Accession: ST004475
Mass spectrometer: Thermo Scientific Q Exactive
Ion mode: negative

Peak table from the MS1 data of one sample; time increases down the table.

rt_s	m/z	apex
1030	158.082	5.5e4
1030	305.161	4.5e4
1030	180.088	4.2e4
1030	125.055	4.0e4
1030	141.030	3.6e4
1030	104.035	3.5e4
1030	155.046	3.1e4
1030	141.067	3.0e4
1032	118.993	3.2e4
1037	165.078	3.6e4
1040	140.964	1.1e5
1040	96.939	7.1e4
1044	173.957	1.0e5
1044	115.004	3.1e4
1045	140.963	9.5e4
1046	77.015	6.1e4
1046	177.098	3.1e4
1047	141.070	1.1e5
1047	92.034	8.8e4
1047	97.000	7.0e4
1047	118.051	5.5e4
1047	121.073	5.1e4
1047	125.055	3.5e4
1047	192.911	1.3e5
1050	120.038	1.2e5
1050	118.051	5.4e4
1050	118.993	3.7e4
1051	196.902	6.9e4
1052	271.228	4.6e4
1053	272.883	2.0e5
1053	236.953	2.0e5
1053	273.883	4.5e4
1054	196.905	5.3e4
1055	95.976	9.6e4
1055	127.948	3.2e4
1056	196.910	3.8e4
1057	237.950	9.6e4
1057	234.914	8.0e4
1057	165.041	3.3e4
1058	141.071	8.2e4
1058	155.064	6.9e4
1058	95.011	5.8e4
1058	97.001	5.5e4
1060	92.035	5.9e4
1060	118.051	5.7e4
1060	131.091	5.1e4
1061	313.931	1.3e5
1061	154.940	8.3e4
1061	94.951	7.1e4
1061	210.932	3.6e4
1062	232.925	4.4e4
1063	157.006	1.0e5
1063	208.935	8.4e4
1064	122.035	8.2e4
1064	121.073	7.3e4
1064	120.988	5.0e4
1064	118.051	4.7e4
1064	123.035	3.5e4
1065	278.000	9.8e4
1066	165.041	3.0e4
1067	154.939	9.7e4
1067	157.976	5.0e4
1067	140.986	3.3e4
1068	157.006	1.2e5
1068	145.098	4.0e4
1069	165.041	3.2e4
1069	165.078	3.9e4
1071	166.984	1.7e5
1071	173.957	1.4e5
1071	174.955	9.8e4
1071	336.899	8.3e4
1071	213.964	4.3e4
1072	232.979	2.1e5
1072	459.327	1.9e5
1072	95.010	8.9e4
1072	200.023	3.9e4
1072	156.944	3.2e4
1073	136.991	1.8e5
1073	519.348	7.9e4
1073	522.322	5.9e4
1073	191.113	5.0e4
1073	227.005	4.6e4
1073	235.182	3.7e4
1078	196.994	1.3e5
1080	154.940	1.0e5
1080	140.964	7.2e4
1081	95.980	3.2e5
1081	96.977	2.4e5
1081	155.064	9.7e4
1081	141.071	6.9e4
1081	380.905	4.4e4
1083	76.970	2.9e5
1083	96.985	5.8e4
1084	141.071	6.2e4
1085	430.390	1.9e5
1085	94.951	7.8e4
1085	140.964	6.7e4
1086	402.359	7.9e4
1088	114.936	7.8e4
1088	154.939	7.3e4
1088	155.063	8.3e4
1088	94.951	5.8e4
1089	258.975	3.4e4
1091	155.064	8.0e4
1095	154.939	7.4e4
1096	155.063	7.8e4
1102	95.011	5.9e4
1103	86.000	3.4e5
1103	96.977	1.5e5
1103	94.951	5.5e4
1104	154.939	6.7e4
1104	140.963	5.2e4
1106	83.001	3.4e4
1108	155.063	7.1e4
1111	302.928	7.4e4
1111	95.010	6.1e4
1111	141.071	5.5e4
1113	258.921	8.9e4
1115	276.932	1.2e5
1116	154.940	6.8e4
1116	94.951	5.8e4
1119	154.940	6.4e4
1119	94.951	5.9e4
1119	301.932	4.1e4
1123	275.935	3.3e4
1124	248.973	4.3e4
1126	154.941	5.7e4
1126	94.951	5.1e4
1126	140.964	5.0e4
1127	155.064	6.1e4
1127	95.010	5.7e4
1127	141.071	5.4e4
1127	83.049	4.1e4
1137	140.963	5.7e4
1138	95.011	4.9e4
1142	140.964	6.2e4
1143	83.001	4.4e4
1147	141.071	6.1e4
1151	140.963	6.4e4
1153	155.064	5.0e4
1153	95.010	4.2e4
1154	140.964	5.8e4
1159	83.049	4.5e4
1161	141.071	6.9e4
1164	154.940	4.4e4
1164	83.001	4.3e4
1164	94.951	3.6e4
1168	141.070	7.2e4
1172	141.071	6.7e4
1172	155.064	3.7e4
1175	95.010	3.1e4
1178	140.963	8.1e4
1182	141.070	8.1e4
1188	141.071	8.4e4
1192	140.963	7.1e4
1193	141.070	8.8e4
1196	141.071	7.4e4
1196	83.050	3.6e4
1197	154.940	3.3e4
